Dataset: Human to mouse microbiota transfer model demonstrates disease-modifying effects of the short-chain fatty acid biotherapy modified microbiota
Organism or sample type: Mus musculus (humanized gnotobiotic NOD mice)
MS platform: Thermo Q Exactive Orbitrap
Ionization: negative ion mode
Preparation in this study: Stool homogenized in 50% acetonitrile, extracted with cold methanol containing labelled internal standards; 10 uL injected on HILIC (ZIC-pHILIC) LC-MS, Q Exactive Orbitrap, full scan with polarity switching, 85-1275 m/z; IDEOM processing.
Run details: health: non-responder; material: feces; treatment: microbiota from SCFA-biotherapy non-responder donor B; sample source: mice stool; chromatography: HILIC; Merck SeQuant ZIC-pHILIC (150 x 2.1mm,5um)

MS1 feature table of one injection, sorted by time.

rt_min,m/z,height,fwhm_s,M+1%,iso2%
27.41,507.026,4.4e5,24,-,-
27.41,246.149,3.2e5,22,-,-
27.43,221.154,2.3e6,25,-,-
27.43,115.076,3.1e5,43,-,-
27.44,235.121,2.0e6,24,16,-
27.44,235.170,1.1e6,17,14,-
27.44,237.124,7.1e5,40,16,-
27.44,220.146,6.2e5,28,-,-
27.44,276.196,4.0e5,16,-,-
27.44,94.993,3.8e5,21,-,-
27.46,288.156,4.8e5,26,-,-
27.46,495.322,4.3e5,19,24,23
27.46,233.154,4.3e5,26,-,-
27.47,205.159,1.1e6,24,-,-
27.47,292.191,1.0e6,22,20,-
27.47,381.202,5.2e5,25,-,-
27.47,254.008,3.9e5,17,-,-
27.47,261.137,3.2e5,22,-,-
27.49,257.239,3.8e5,35,-,-
27.49,162.329,3.5e5,19,-,-
27.49,222.158,3.4e5,18,-,-
27.52,679.501,5.4e5,42,-,-
27.60,159.084,2.9e5,18,-,-
27.61,487.305,3.0e6,30,31,35
27.61,473.310,5.9e5,87,-,-
27.61,265.147,5.4e5,79,18,-
27.64,250.144,4.5e5,38,19,-
27.64,96.960,2.8e5,40,-,-
27.67,103.040,2.9e5,61,-,-
28.07,106.041,6.4e5,7,-,-
28.14,106.041,9.6e5,4,-,-
28.24,535.288,1.5e6,65,-,-
28.27,537.287,5.9e5,67,-,-
28.29,106.041,1.3e6,4,-,-
28.30,699.477,3.1e5,44,-,-
28.34,713.472,3.8e5,51,45,41
28.34,761.476,3.8e5,85,-,-
28.35,536.291,4.1e5,66,-,-
28.46,516.329,6.3e5,86,17,-
28.61,150.002,1.1e6,23,9,-
28.69,204.333,5.0e5,19,35,-
28.84,106.041,1.3e6,10,6,-
29.04,167.931,3.2e5,65,-,-
29.12,146.966,1.7e6,84,-,-
29.83,106.041,1.7e6,5,6,-
29.83,109.040,3.0e5,12,-,-
29.83,107.036,2.9e5,5,-,-
30.90,106.041,7.6e5,14,-,-
